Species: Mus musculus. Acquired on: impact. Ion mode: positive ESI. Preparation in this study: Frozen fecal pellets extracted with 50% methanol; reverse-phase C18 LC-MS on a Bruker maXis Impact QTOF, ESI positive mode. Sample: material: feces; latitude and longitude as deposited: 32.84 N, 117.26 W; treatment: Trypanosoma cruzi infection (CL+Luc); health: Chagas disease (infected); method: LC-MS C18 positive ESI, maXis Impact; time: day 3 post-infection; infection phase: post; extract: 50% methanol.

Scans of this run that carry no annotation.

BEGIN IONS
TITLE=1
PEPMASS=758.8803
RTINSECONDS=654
117.0965 88
175.1368 100
233.1786 61
447.2922 43
461.2931 48
505.3378 44
563.3778 54
667.4290 47
679.4534 44
737.5044 67
END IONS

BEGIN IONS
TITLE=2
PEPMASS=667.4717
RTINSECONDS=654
117.0955 91
175.1379 69
389.2537 95
409.2693 90
438.2910 97
447.2943 92
467.3086 92
505.3376 69
563.3752 95
621.4203 100
END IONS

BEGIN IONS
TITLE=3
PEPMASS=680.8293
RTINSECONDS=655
117.0964 44
175.1354 33
389.2527 30
447.2947 38
665.4450 35
677.4575 51
677.7096 100
677.9617 91
678.2084 56
678.4563 34
END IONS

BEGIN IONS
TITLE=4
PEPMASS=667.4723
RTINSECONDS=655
117.0955 54
175.1371 65
380.2476 57
389.2526 78
409.2701 71
438.2921 68
447.2948 100
505.3375 86
563.3774 64
621.4202 76
END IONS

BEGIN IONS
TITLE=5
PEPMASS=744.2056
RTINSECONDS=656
117.0953 76
157.1271 48
175.1365 100
233.1772 51
447.2959 55
505.3382 56
679.4643 58
681.4408 49
737.5048 67
739.4797 47
END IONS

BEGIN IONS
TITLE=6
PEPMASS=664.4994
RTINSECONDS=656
117.0957 58
175.1364 45
389.2539 63
409.2708 49
438.2911 64
447.2956 100
467.3101 68
505.3356 74
563.3801 78
621.4233 70
END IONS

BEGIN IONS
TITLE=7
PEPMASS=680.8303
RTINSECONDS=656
117.0955 55
433.2781 36
447.2929 42
505.3336 39
563.3744 36
621.4171 45
677.4589 53
677.7083 100
677.9578 73
678.2120 55
END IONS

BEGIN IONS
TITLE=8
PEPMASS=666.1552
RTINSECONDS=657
117.0959 62
175.1366 60
389.2522 63
409.2685 56
438.2884 56
447.2937 100
467.3107 50
505.3368 85
563.3781 83
621.4171 79
END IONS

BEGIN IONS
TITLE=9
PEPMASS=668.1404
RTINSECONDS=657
389.2525 69
409.2681 69
438.2910 86
447.2934 91
467.3103 57
496.3331 56
505.3350 72
563.3782 57
621.4163 67
666.4533 100
END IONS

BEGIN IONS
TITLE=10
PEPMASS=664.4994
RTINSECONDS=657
117.0959 62
175.1365 60
389.2531 74
409.2697 62
438.2902 82
447.2939 100
467.3105 74
505.3345 78
563.3776 79
621.4200 94
END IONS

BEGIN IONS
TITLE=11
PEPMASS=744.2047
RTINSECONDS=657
117.0965 100
175.1372 56
233.1774 62
389.2517 50
439.2794 46
447.2910 49
468.3019 56
563.3742 54
679.4600 73
737.5027 46
END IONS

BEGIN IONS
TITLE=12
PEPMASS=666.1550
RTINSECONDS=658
117.0959 64
175.1371 57
389.2539 71
409.2697 62
438.2911 71
447.2955 100
467.3126 60
505.3364 98
563.3779 68
621.4203 73
END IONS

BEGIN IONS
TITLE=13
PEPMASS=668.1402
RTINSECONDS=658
380.2496 73
389.2533 73
409.2698 82
438.2924 94
447.2957 100
467.3131 72
505.3365 85
563.3791 87
621.4203 89
666.4525 98
END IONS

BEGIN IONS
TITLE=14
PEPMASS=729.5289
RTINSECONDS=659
117.0964 100
157.1260 57
175.1368 71
233.1789 67
417.2669 73
447.2938 56
475.3047 61
505.3355 74
621.4165 61
679.4650 63
END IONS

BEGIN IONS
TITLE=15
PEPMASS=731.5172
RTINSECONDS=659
117.0961 86
175.1382 84
409.2714 79
417.2690 68
438.2943 69
446.2873 87
447.2935 69
467.3120 100
621.4178 73
679.4618 72
END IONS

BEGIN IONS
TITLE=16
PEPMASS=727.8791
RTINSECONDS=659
117.0959 99
175.1363 81
389.2573 68
438.2910 68
447.2929 71
475.3103 68
505.3372 94
621.4188 71
725.2415 100
725.4970 99
END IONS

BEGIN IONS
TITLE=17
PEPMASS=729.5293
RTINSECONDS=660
117.0961 100
157.1270 75
175.1364 71
405.2482 63
417.2696 54
438.2893 56
447.2921 82
505.3316 56
563.3797 57
621.4188 63
END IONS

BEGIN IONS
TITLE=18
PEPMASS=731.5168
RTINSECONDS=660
117.0965 100
175.1378 84
409.2700 86
446.2881 90
447.2912 90
475.3083 90
504.3280 69
563.3814 69
621.4209 72
679.4591 75
END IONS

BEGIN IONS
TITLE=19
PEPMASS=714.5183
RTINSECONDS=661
99.0860 51
117.0959 100
175.1386 64
389.2520 53
409.2692 51
447.2965 57
453.2945 59
482.3156 69
511.3382 50
621.4219 61
END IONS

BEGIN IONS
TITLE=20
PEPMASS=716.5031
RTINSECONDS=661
419.2640 39
447.2945 40
453.2972 52
482.3171 39
535.3445 40
713.9845 76
714.2328 98
714.4854 100
714.7318 54
714.9887 52
END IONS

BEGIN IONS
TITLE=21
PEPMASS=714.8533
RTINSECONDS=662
117.0964 100
175.1363 93
409.2685 91
419.2616 77
438.2911 72
447.2958 90
453.2955 69
477.3051 74
563.3785 83
679.4612 96
END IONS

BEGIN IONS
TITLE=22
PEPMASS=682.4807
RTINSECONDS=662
117.0951 91
175.1371 100
389.2545 70
433.2782 64
447.2972 78
460.3026 73
505.3342 70
621.4194 67
665.4550 66
679.4638 90
END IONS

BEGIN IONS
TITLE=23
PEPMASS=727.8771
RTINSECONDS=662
117.0956 83
175.1379 56
417.2662 54
438.2867 50
447.2941 57
679.4580 58
724.9868 65
725.2424 100
725.4871 89
725.9872 52
END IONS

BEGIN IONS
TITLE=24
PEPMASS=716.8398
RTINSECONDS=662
117.0950 42
380.2479 44
389.2513 46
424.2726 46
453.2979 53
482.3166 47
505.3363 42
713.9822 65
714.2358 100
714.4795 72
END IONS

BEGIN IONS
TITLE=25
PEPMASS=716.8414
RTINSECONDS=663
117.0958 69
409.2669 65
419.2650 54
424.2753 71
447.2939 56
709.4706 66
713.9843 71
714.2328 100
714.4818 91
714.7321 54
END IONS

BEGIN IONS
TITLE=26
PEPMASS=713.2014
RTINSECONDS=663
117.0957 100
175.1364 77
395.2576 60
419.2629 58
424.2736 60
447.2936 80
453.2935 68
563.3816 60
621.4190 60
709.4748 53
END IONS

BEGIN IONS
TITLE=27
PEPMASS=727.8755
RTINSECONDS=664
117.0962 39
175.1368 39
417.2654 34
447.2948 45
505.3336 35
563.3755 37
621.4144 35
724.9873 43
725.2439 100
725.4930 98
END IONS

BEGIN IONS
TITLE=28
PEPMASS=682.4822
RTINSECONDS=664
117.0959 99
157.1261 63
438.2858 66
447.2919 75
505.3371 83
621.4184 72
665.4441 66
666.4525 66
666.7022 100
679.4529 66
END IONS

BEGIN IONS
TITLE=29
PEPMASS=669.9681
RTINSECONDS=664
666.4528 5
666.7046 10
666.9527 9
667.1066 2
667.2048 5
667.4572 88
667.7923 100
668.1260 61
668.4617 27
END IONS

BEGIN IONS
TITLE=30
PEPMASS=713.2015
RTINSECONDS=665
117.0951 100
175.1367 96
233.1781 72
419.2661 59
424.2731 75
447.2940 85
453.2946 59
505.3388 63
679.4617 75
709.4708 69
END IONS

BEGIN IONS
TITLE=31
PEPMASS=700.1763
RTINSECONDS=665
117.0956 77
175.1364 100
402.2600 41
433.2795 37
447.2935 42
460.3035 48
505.3402 56
665.4431 42
679.4634 38
698.4529 51
END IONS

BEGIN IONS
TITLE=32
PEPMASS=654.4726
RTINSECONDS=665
175.1382 34
389.2532 22
409.2720 25
417.2658 25
475.3019 23
496.3307 23
651.4451 100
651.6992 83
651.9465 53
652.2007 46
END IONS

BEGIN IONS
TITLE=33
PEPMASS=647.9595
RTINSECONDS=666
117.0961 38
389.2516 44
409.2713 49
438.2962 39
447.2950 37
496.3315 46
644.4415 50
644.6883 59
644.9437 100
645.1866 45
END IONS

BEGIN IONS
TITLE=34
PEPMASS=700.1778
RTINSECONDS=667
99.0851 65
117.0955 100
157.1258 64
175.1364 68
489.3209 62
491.3200 64
505.3336 60
563.3736 66
621.4201 72
679.4589 78
END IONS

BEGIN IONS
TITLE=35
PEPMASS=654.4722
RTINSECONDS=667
117.0953 59
175.1384 33
389.2462 31
467.3047 45
496.3298 31
505.3391 37
651.4409 80
651.6961 95
651.9467 100
652.1927 87
END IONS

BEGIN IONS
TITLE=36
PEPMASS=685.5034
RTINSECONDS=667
389.2526 33
447.2931 35
505.3398 30
525.3497 31
563.3768 34
621.4213 48
679.4589 34
682.1286 46
682.4597 100
682.8033 54
END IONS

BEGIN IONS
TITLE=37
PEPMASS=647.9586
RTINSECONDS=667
117.0948 53
409.2679 53
447.2965 41
467.3118 44
496.3335 42
644.4323 56
644.6859 100
644.9398 92
645.1867 56
645.4465 46
END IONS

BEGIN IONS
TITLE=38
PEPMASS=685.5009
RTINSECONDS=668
117.0966 87
389.2509 66
438.2865 52
447.2947 59
467.3138 49
505.3333 71
563.3759 59
621.4178 65
679.4579 67
682.4615 100
END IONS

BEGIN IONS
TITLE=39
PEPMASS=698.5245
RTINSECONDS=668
117.0954 100
175.1359 89
375.2387 66
431.2824 78
447.2933 73
491.3201 79
563.3757 75
621.4175 75
665.4458 68
679.4612 69
END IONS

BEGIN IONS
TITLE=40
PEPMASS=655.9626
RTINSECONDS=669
117.0951 90
175.1360 71
226.9543 59
438.2874 94
447.2924 73
467.8137 64
489.3257 100
505.3352 65
554.3711 70
621.4156 69
END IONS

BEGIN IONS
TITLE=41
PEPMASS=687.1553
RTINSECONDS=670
117.0957 70
389.2527 64
409.2691 51
438.2909 98
447.2941 100
496.3332 70
505.3385 61
563.3777 56
621.4203 74
679.4622 78
END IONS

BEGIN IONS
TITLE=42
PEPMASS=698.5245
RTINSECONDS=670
117.0958 100
175.1362 77
402.2630 69
409.2687 63
431.2826 79
447.2956 86
491.3220 65
505.3318 74
665.4438 64
696.4678 63
END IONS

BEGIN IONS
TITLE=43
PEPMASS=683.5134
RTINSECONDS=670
117.0954 78
389.2527 100
409.2700 76
438.2918 81
447.2943 91
496.3332 74
505.3369 94
563.3780 69
621.4203 96
679.4649 95
END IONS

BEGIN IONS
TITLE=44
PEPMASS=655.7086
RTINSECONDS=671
117.0956 74
380.2476 55
402.2559 63
447.2935 100
467.3099 66
504.3301 61
525.3487 62
533.3450 66
652.2010 92
652.4525 57
END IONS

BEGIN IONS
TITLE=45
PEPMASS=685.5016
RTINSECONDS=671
117.0956 74
175.1361 62
389.2538 64
438.2894 65
447.2961 100
467.3119 87
505.3347 93
563.3754 74
621.4185 77
679.4605 84
END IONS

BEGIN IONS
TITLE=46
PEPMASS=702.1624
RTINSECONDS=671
117.0958 100
389.2531 75
402.2625 74
431.2831 87
433.2787 80
438.2910 80
460.3033 82
467.3107 80
489.3247 82
665.4466 71
END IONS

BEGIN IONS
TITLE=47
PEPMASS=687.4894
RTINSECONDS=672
380.2496 60
389.2541 72
409.2678 78
438.2918 100
447.2951 100
467.3108 82
505.3353 78
563.3807 72
621.4197 78
679.4625 80
END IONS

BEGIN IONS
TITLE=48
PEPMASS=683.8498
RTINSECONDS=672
117.0951 77
389.2519 60
409.2699 67
438.2911 83
447.2943 97
467.3109 70
496.3318 64
505.3366 72
621.4186 66
679.4599 100
END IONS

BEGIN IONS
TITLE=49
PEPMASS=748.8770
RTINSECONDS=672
117.0970 75
157.1275 52
175.1364 100
233.1823 44
446.2833 43
447.2912 52
475.3098 45
505.3331 56
563.3749 50
695.4557 50
END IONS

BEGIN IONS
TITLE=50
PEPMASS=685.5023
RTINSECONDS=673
117.0964 59
175.1369 58
389.2521 68
409.2698 59
447.2958 100
467.3123 59
505.3361 70
563.3795 62
621.4194 79
679.4630 73
END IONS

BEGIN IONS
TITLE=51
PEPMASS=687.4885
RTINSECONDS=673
175.1367 68
389.2527 77
409.2683 80
438.2900 91
447.2952 98
467.3107 80
505.3343 93
563.3763 75
621.4211 78
679.4615 100
END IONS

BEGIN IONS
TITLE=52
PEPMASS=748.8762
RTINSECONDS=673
117.0950 100
157.1262 90
175.1374 72
233.1793 84
409.2677 70
447.2953 71
475.3105 69
504.3293 73
505.3364 80
679.4617 66
END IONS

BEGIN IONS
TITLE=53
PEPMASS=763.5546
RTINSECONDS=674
117.0948 100
226.9562 60
233.1796 68
496.3335 64
497.3204 62
505.3270 63
526.3405 62
563.3777 66
681.4384 68
761.7654 63
END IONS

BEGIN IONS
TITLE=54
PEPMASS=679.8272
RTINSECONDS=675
117.0961 75
175.1364 56
389.2536 56
409.2702 57
447.2934 72
467.3115 55
496.3300 55
505.3379 100
563.3792 89
621.4187 67
END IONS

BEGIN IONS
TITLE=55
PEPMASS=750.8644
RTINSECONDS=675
99.0850 62
117.0951 100
175.1355 78
409.2692 52
446.2867 55
475.3065 57
505.3369 54
563.3733 59
621.4174 57
737.5038 53
END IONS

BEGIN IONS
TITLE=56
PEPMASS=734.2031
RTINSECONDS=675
108.0903 92
117.0959 90
380.2477 75
389.2499 84
409.2713 92
424.2758 86
505.3366 100
679.4597 80
686.8026 69
687.1414 71
END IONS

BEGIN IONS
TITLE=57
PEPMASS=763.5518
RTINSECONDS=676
117.0951 81
157.1247 70
175.1350 100
226.9551 65
389.2528 80
449.2811 67
526.3439 84
679.4642 70
761.5247 65
761.7659 75
END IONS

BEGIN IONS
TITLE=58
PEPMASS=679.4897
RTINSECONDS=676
87.0499 40
117.0955 100
175.1361 62
233.1767 42
389.2535 56
438.2900 44
447.2942 76
505.3369 70
563.3729 47
621.4162 49
END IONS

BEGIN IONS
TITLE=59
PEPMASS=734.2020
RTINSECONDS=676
117.0958 100
175.1354 58
447.2932 58
453.2989 61
467.3151 56
511.3359 44
621.4164 48
679.4634 46
686.8062 46
687.1373 48
END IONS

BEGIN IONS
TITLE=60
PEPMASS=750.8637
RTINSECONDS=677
117.0957 95
175.1376 75
409.2701 97
438.2881 65
446.2887 86
447.2918 100
475.3102 84
533.3474 77
621.4185 66
679.4650 69
END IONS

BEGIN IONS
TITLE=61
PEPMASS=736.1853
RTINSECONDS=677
117.0952 100
409.2673 65
424.2769 94
438.2893 88
447.2933 75
453.2918 75
482.3181 95
505.3380 65
687.1401 80
709.4811 77
END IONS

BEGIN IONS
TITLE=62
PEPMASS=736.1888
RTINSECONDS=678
117.0939 70
175.1360 99
380.2471 72
389.2548 67
424.2767 69
438.2941 100
447.2979 67
453.2941 95
505.3381 64
511.3407 69
END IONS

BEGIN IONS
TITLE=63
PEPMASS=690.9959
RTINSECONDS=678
686.8017 2
687.1385 24
687.4743 100
687.8079 66
687.9705 3
688.1418 24
688.2164 4
688.4741 12
688.8107 2
END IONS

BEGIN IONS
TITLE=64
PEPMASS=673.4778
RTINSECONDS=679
99.0853 56
117.0970 100
157.1267 46
175.1374 53
447.2951 49
468.2952 44
621.4003 48
669.9414 45
670.4377 50
671.4437 53
END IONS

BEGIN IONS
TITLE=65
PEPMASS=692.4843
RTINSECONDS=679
117.0967 100
133.0895 65
175.1355 81
424.2771 67
447.2946 71
496.3277 82
519.3348 69
674.4528 72
674.6953 87
674.9510 89
END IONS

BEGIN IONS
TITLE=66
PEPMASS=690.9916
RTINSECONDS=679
687.1397 22
687.4730 100
687.8071 60
687.9662 3
688.1428 26
688.2106 4
688.4771 11
688.8066 2
END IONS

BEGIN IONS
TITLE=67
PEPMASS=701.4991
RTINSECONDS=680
117.0971 100
175.1382 61
226.9550 70
447.2953 71
467.3109 85
665.4449 58
698.4584 97
698.9597 83
699.2355 60
699.4757 66
END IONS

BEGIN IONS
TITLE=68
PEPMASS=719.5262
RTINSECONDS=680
117.0970 100
157.1255 70
233.1797 68
380.2478 71
389.2547 62
438.2867 59
438.7968 66
447.2910 64
563.3765 64
703.4749 88
END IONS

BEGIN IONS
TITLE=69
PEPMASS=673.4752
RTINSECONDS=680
117.0970 100
133.0907 42
439.2719 58
505.3351 45
563.3719 43
621.4166 53
669.9361 84
670.4481 73
670.6959 45
670.9451 52
END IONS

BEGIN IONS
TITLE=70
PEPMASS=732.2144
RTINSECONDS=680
99.0858 66
117.0966 100
395.2558 68
424.2758 65
438.2905 66
447.2915 65
467.3093 75
482.3153 69
563.3766 71
679.4596 71
END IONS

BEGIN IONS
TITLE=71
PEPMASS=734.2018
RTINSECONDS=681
99.0856 48
117.0960 100
175.1373 88
389.2530 43
447.2975 54
453.2995 51
467.3090 55
505.3391 53
511.3387 58
563.3828 46
END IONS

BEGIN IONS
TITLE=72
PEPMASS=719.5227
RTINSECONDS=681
117.0965 100
175.1377 51
431.2832 51
438.2877 46
447.2954 62
505.3366 51
518.3454 49
621.4229 65
679.4565 47
703.2273 49
END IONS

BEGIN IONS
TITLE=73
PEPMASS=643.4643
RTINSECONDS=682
117.0968 32
424.2767 24
438.2878 23
511.3518 28
540.8594 37
640.4117 100
640.9146 37
641.4326 64
641.6796 33
641.9405 35
END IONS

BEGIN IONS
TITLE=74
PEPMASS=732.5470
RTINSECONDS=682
117.0957 100
395.2564 51
409.2671 61
424.2768 97
438.2903 74
447.2936 53
467.3106 49
477.3077 61
679.4620 49
709.4721 49
END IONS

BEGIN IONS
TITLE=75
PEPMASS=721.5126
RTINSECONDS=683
117.0958 100
175.1385 77
389.2542 77
402.2637 72
431.2878 84
447.2952 93
460.3057 89
467.3134 76
505.3329 75
621.4205 81
END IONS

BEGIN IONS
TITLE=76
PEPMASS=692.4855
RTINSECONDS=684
99.0867 87
175.1375 96
380.2490 80
409.2727 79
438.2911 100
461.2944 74
467.3194 82
519.3427 79
674.7101 77
674.9547 86
END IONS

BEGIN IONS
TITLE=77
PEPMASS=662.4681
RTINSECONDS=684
158.9666 79
226.9576 100
447.2932 71
497.3331 86
504.3341 66
548.8586 63
563.3711 70
569.3818 90
621.4093 84
659.4474 66
END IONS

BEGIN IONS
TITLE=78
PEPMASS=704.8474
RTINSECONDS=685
87.0499 33
117.0967 30
438.2920 27
447.2978 28
467.3117 45
505.3358 27
563.3774 25
679.4594 26
702.9785 79
703.2310 100
END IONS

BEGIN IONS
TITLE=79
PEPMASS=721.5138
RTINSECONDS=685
117.0966 68
402.2638 65
431.2850 68
438.2899 85
447.2981 71
460.3072 84
467.3143 100
489.3246 64
496.3343 64
679.4658 80
END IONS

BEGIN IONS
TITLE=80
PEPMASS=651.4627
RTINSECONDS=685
157.1286 66
380.2493 68
438.2928 72
446.2868 63
447.2906 64
467.3115 100
533.3578 67
548.3591 64
648.4312 73
649.4199 62
END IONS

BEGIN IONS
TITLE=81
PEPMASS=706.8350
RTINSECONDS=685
409.2699 71
438.2923 86
447.2953 69
467.3127 72
505.3418 58
621.4224 57
679.4617 61
703.2296 83
703.4812 100
703.7319 77
END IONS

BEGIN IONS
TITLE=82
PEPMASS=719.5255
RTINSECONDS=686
117.0956 100
175.1361 70
438.2883 66
447.2916 70
460.3025 72
489.3266 66
496.3325 53
505.3322 69
563.3806 56
665.4474 55
END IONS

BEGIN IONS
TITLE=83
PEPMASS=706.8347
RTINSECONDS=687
380.2485 54
409.2687 59
438.2912 100
447.2904 67
467.3109 64
505.3347 80
679.4599 65
703.2255 83
703.4792 67
703.7198 73
END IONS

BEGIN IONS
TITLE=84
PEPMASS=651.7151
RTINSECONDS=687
117.0950 100
158.9667 59
417.2624 60
447.2907 59
496.3359 60
519.3292 85
555.3690 61
563.3591 65
584.3896 78
591.3918 65
END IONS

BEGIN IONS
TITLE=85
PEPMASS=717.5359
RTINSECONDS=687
117.0959 93
389.2552 86
409.2688 86
433.2789 83
438.2894 84
447.2927 88
467.3098 100
665.4447 78
679.4571 74
714.4852 96
END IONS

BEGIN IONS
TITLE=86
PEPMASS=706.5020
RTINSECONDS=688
389.2525 72
409.2683 79
438.2876 79
447.2938 100
467.3098 83
505.3360 69
525.3507 66
621.4155 75
703.2254 95
703.4768 95
END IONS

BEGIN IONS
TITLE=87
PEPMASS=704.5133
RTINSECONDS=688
389.2524 81
438.2886 87
447.2945 84
467.3094 95
496.3306 80
505.3336 61
563.3742 64
621.4182 72
679.4570 66
702.9733 100
END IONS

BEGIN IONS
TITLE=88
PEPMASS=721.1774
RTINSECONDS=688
117.0950 78
389.2525 70
402.2612 92
431.2823 88
447.2935 100
467.3081 76
489.3189 81
505.3364 79
621.4130 71
679.4588 69
END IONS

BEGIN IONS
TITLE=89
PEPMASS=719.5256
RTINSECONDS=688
117.0957 100
175.1364 76
431.2826 96
438.2880 68
447.2941 68
467.3084 79
489.3237 62
491.3206 63
505.3339 78
518.3453 68
END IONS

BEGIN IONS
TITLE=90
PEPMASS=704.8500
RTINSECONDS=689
389.2548 71
409.2711 83
438.2914 80
447.2961 85
467.3126 100
496.3348 73
505.3396 81
621.4180 78
679.4628 94
703.2297 83
END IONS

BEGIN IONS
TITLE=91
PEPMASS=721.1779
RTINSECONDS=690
175.1370 63
402.2670 100
409.2725 70
431.2841 68
438.2940 90
447.2959 86
460.3050 77
467.3166 74
496.3331 67
563.3806 66
END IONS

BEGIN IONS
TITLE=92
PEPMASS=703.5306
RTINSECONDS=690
117.0962 64
389.2558 71
438.2917 96
447.2953 81
467.3137 100
496.3326 67
505.3402 78
563.3802 70
621.4222 73
679.4636 77
END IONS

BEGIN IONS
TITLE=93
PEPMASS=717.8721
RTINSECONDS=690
117.0966 100
438.2932 92
447.2958 74
467.3120 63
489.3234 69
496.3333 65
505.3390 69
518.3471 88
621.4177 68
679.4666 63
END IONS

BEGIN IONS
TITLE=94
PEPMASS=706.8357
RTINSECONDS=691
117.0961 62
389.2551 80
409.2704 93
438.2931 100
447.2966 93
467.3134 82
496.3318 77
505.3375 73
621.4201 72
679.4642 80
END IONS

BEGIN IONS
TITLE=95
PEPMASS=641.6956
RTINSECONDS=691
175.1399 9
417.2669 7
419.2693 7
438.2884 9
447.2937 6
482.3201 9
496.8372 7
554.3813 10
563.3818 6
641.6873 100
END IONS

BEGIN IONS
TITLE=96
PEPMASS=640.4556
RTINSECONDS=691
117.0965 78
395.2554 100
424.2708 84
431.2790 82
438.2941 74
438.7917 76
475.3054 70
482.3270 77
496.8376 89
554.3777 83
END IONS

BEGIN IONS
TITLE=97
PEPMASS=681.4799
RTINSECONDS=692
117.0951 73
409.2736 74
439.2805 63
447.2950 57
460.3030 61
467.3157 100
496.3376 60
677.9583 89
678.2098 64
679.4647 96
END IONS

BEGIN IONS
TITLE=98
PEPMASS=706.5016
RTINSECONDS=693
380.2503 65
389.2544 83
409.2704 72
438.2911 100
447.2960 89
467.3140 92
496.3346 80
505.3361 73
621.4212 76
679.4631 84
END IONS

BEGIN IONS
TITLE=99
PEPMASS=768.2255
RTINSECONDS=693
99.0850 51
117.0956 100
175.1371 61
226.9542 48
417.2703 37
446.2894 41
447.2961 36
504.3289 37
505.3372 42
621.4189 49
END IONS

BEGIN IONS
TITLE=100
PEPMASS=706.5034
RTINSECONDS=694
389.2538 59
409.2692 75
438.2922 92
447.2968 90
467.3130 100
496.3337 67
505.3392 72
563.3788 64
621.4199 69
679.4636 94
END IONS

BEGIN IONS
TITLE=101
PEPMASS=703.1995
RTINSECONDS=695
380.2490 66
409.2699 92
438.2930 100
447.2954 98
467.3138 76
496.3341 83
505.3382 78
525.3538 67
621.4218 80
679.4626 76
END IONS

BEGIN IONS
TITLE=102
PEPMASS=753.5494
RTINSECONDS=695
175.1380 89
438.2928 70
453.2958 78
467.3104 76
563.3789 72
706.1615 80
706.4864 100
706.8243 87
750.5124 80
751.0085 73
END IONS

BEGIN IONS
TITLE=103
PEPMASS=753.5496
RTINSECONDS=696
117.0955 93
409.2692 81
447.2951 74
477.3083 76
563.3807 62
706.1549 79
706.4916 100
709.4739 82
750.5168 69
751.0120 75
END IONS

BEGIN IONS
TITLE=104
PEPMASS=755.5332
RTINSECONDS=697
117.0950 6
389.2579 6
395.2484 6
438.2902 6
447.2973 6
467.3133 6
482.3196 9
511.3377 7
706.4860 8
755.5226 100
END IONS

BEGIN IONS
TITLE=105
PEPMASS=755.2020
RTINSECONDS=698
99.0855 80
117.0955 100
175.1400 85
409.2673 79
447.2979 71
482.3195 76
511.3330 69
651.4264 72
706.1531 64
706.4895 75
END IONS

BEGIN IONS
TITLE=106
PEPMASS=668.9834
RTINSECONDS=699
226.9556 30
409.2717 20
417.2671 18
665.9600 30
666.2090 43
666.4586 35
666.7119 25
666.9468 68
667.2001 100
667.4512 67
END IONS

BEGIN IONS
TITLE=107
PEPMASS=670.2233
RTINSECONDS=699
117.0959 17
226.9551 21
467.3108 14
666.7094 17
666.9509 62
667.1107 18
667.1951 100
667.4526 87
667.7014 53
667.9482 24
END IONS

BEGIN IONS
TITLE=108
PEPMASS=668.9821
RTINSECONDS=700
226.9539 20
504.3286 15
525.3629 14
665.9604 23
666.2086 34
666.4617 30
666.7130 23
666.9474 100
667.1972 88
667.4511 90
END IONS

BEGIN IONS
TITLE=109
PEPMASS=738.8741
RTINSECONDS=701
99.0860 89
117.0956 100
175.1385 97
409.7673 66
433.2799 84
438.2903 65
467.3059 65
489.3284 98
736.7449 68
737.2415 68
END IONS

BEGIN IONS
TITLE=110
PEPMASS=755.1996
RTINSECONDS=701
117.0969 100
186.1257 63
395.2605 78
409.2713 66
424.2790 64
438.7943 66
467.3098 86
482.3209 90
540.3597 80
679.4629 91
END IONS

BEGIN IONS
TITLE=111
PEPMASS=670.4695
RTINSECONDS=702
117.0961 19
409.2711 16
438.2871 14
554.3793 19
583.9016 19
666.9508 55
667.2001 98
667.4500 100
667.7013 72
667.9513 25
END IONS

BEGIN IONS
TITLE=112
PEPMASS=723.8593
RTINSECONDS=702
87.0492 72
117.0949 85
186.1277 64
438.2916 68
447.2936 78
467.3120 81
496.3323 66
505.3332 66
720.8297 100
721.1661 81
END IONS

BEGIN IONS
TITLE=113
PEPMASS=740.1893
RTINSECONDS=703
99.0860 78
117.0950 84
402.2653 87
438.2911 95
447.2979 90
460.3014 76
467.3120 86
518.3467 99
723.4930 75
737.4969 100
END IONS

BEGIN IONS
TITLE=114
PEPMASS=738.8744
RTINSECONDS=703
375.2360 86
380.2491 79
409.2729 100
431.2826 95
438.2909 89
460.3065 86
496.3387 87
547.3612 82
665.4450 80
736.7468 82
END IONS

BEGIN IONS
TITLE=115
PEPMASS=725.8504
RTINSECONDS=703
87.0506 49
117.0946 55
186.1267 55
389.2521 52
409.2678 58
438.2893 99
447.2953 84
467.3100 100
467.8107 46
621.4151 49
END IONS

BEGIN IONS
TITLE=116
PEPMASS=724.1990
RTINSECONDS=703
117.0955 86
380.2468 68
409.2682 77
438.2915 95
447.2936 88
467.3105 93
496.3365 81
505.3365 76
621.4164 100
679.4633 81
END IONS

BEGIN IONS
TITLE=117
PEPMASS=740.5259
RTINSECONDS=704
117.0956 99
431.2833 82
438.2904 78
460.3038 85
467.3123 83
489.3230 75
496.3309 100
518.3452 74
525.3571 80
737.4891 86
END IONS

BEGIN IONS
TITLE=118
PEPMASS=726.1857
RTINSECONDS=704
117.0957 61
389.2516 63
409.2678 82
438.2875 100
447.2935 71
467.3077 89
496.3287 68
505.3384 51
563.3769 48
679.4597 68
END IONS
